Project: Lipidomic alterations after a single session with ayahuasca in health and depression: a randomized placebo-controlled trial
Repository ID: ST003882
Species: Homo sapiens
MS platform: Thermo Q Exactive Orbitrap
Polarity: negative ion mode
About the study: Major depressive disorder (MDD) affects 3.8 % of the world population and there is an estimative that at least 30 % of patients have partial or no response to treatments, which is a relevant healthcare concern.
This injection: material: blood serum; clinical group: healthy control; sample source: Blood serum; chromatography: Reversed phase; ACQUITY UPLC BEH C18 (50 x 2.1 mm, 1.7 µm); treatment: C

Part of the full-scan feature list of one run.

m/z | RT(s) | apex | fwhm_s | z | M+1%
290.9060 | 43 | 4.2e5 | 3 | - | -
269.9011 | 43 | 1.9e5 | 2 | - | -
142.9098 | 43 | 9.4e4 | 10 | - | -
282.9711 | 44 | 5.0e5 | 7 | - | -
212.9357 | 44 | 1.5e5 | 5 | - | -
168.9812 | 44 | 1.1e5 | 3 | - | -
503.0308 | 44 | 8.9e4 | 7 | - | -
330.8615 | 44 | 7.9e4 | 4 | - | -
252.8842 | 45 | 5.1e5 | 4 | - | -
254.8822 | 45 | 5.0e5 | 4 | - | -
169.8340 | 45 | 4.9e5 | 5 | - | -
167.8366 | 45 | 4.5e5 | 6 | - | -
181.0003 | 45 | 4.1e5 | 5 | - | -
165.0054 | 45 | 3.9e5 | 6 | - | -
136.8631 | 45 | 3.7e5 | 7 | - | -
140.9864 | 45 | 2.7e5 | 5 | - | -
133.9917 | 45 | 2.5e5 | 4 | - | -
191.0197 | 45 | 2.3e5 | 4 | - | -
171.8317 | 45 | 2.2e5 | 5 | - | -
358.8408 | 45 | 2.2e5 | 3 | - | -
252.9148 | 45 | 1.8e5 | 3 | - | -
197.8080 | 45 | 1.8e5 | 3 | - | -
160.8421 | 45 | 1.7e5 | 4 | - | -
162.8391 | 45 | 1.6e5 | 3 | - | -
460.7631 | 45 | 1.5e5 | 3 | - | -
242.0128 | 45 | 1.5e5 | 4 | - | -
296.9995 | 45 | 1.5e5 | 3 | - | -
168.9141 | 45 | 1.4e5 | 4 | - | -
341.1603 | 45 | 1.3e5 | 9 | - | -
192.9467 | 45 | 1.3e5 | 4 | - | -
792.5311 | 45 | 1.3e5 | 5 | - | -
152.9863 | 45 | 1.2e5 | 3 | - | -
299.1498 | 45 | 1.2e5 | 9 | - | -
200.0565 | 45 | 1.1e5 | 3 | - | -
259.1552 | 45 | 9.6e4 | 27 | - | -
199.0111 | 45 | 9.6e4 | 3 | - | -
301.1656 | 45 | 8.9e4 | 18 | - | -
219.0510 | 45 | 7.9e4 | 3 | - | -
141.0243 | 45 | 7.9e4 | 9 | - | -
437.1451 | 45 | 4.3e5 | 4 | - | -
194.9275 | 45 | 4.3e5 | 4 | - | -
115.0037 | 45 | 4.2e5 | 4 | - | -
132.9544 | 45 | 4.2e5 | 5 | - | -
212.8773 | 45 | 4.2e5 | 4 | - | -
243.0873 | 45 | 4.1e5 | 5 | - | -
129.0193 | 45 | 4.1e5 | 6 | - | -
226.0180 | 45 | 3.8e5 | 5 | - | -
260.8733 | 45 | 3.6e5 | 5 | - | -
318.8318 | 45 | 3.6e5 | 5 | - | -
202.9971 | 45 | 3.5e5 | 5 | - | -
136.8916 | 45 | 3.5e5 | 5 | - | -
274.8683 | 45 | 2.7e5 | 4 | - | -
161.0456 | 45 | 2.5e5 | 6 | - | -
385.1505 | 45 | 2.5e5 | 4 | - | -
376.7905 | 45 | 2.3e5 | 5 | - | -
567.2083 | 45 | 2.3e5 | 4 | - | -
296.8499 | 45 | 2.3e5 | 4 | - | -
144.9620 | 45 | 2.2e5 | 3 | - | -
229.0176 | 45 | 2.2e5 | 4 | - | -
210.9389 | 45 | 2.0e5 | 7 | - | -
380.8224 | 45 | 1.8e5 | 3 | - | -
436.7460 | 45 | 1.6e5 | 4 | - | -
188.0064 | 45 | 1.5e5 | 4 | - | -
494.7046 | 45 | 1.5e5 | 3 | - | -
215.0561 | 45 | 1.5e5 | 4 | - | -
144.8697 | 45 | 1.4e5 | 3 | - | -
238.8913 | 45 | 1.4e5 | 5 | - | -
378.7873 | 45 | 1.4e5 | 4 | - | -
241.0718 | 45 | 1.4e5 | 6 | - | -
178.8977 | 45 | 1.4e5 | 6 | - | -
320.8286 | 45 | 1.4e5 | 4 | - | -
135.8948 | 45 | 1.4e5 | 4 | - | -
387.1660 | 45 | 1.4e5 | 5 | - | -
194.9556 | 45 | 1.4e5 | 6 | - | -
204.9939 | 45 | 1.3e5 | 4 | - | -
183.0160 | 45 | 1.2e5 | 4 | - | -
315.1811 | 45 | 1.2e5 | 9 | - | -
211.0975 | 45 | 1.2e5 | 7 | - | -
697.2712 | 45 | 1.1e5 | 4 | - | -
562.9969 | 45 | 1.1e5 | 6 | - | -
247.0822 | 45 | 1.1e5 | 4 | - | -
230.9969 | 45 | 1.0e5 | 4 | - | -
255.1239 | 45 | 1.0e5 | 40 | - | -
201.0405 | 45 | 9.8e4 | 4 | - | -
153.0193 | 45 | 9.3e4 | 4 | - | -
329.1521 | 45 | 9.0e4 | 3 | - | -
294.1790 | 45 | 8.2e4 | 4 | - | -
168.0184 | 46 | 4.7e5 | 4 | - | -
152.8837 | 46 | 4.3e5 | 4 | - | -
259.0281 | 46 | 4.2e5 | 4 | - | -
150.8866 | 46 | 4.2e5 | 4 | - | -
192.9585 | 46 | 4.1e5 | 6 | - | -
245.1030 | 46 | 4.0e5 | 5 | - | -
292.8181 | 46 | 3.4e5 | 5 | - | -
117.0194 | 46 | 3.3e5 | 7 | - | -
257.1032 | 46 | 2.9e5 | 5 | - | -
214.8743 | 46 | 2.9e5 | 4 | - | -
207.0123 | 46 | 2.7e5 | 5 | - | -
199.0070 | 46 | 2.5e5 | 4 | - | -
199.0613 | 46 | 2.4e5 | 4 | - | -
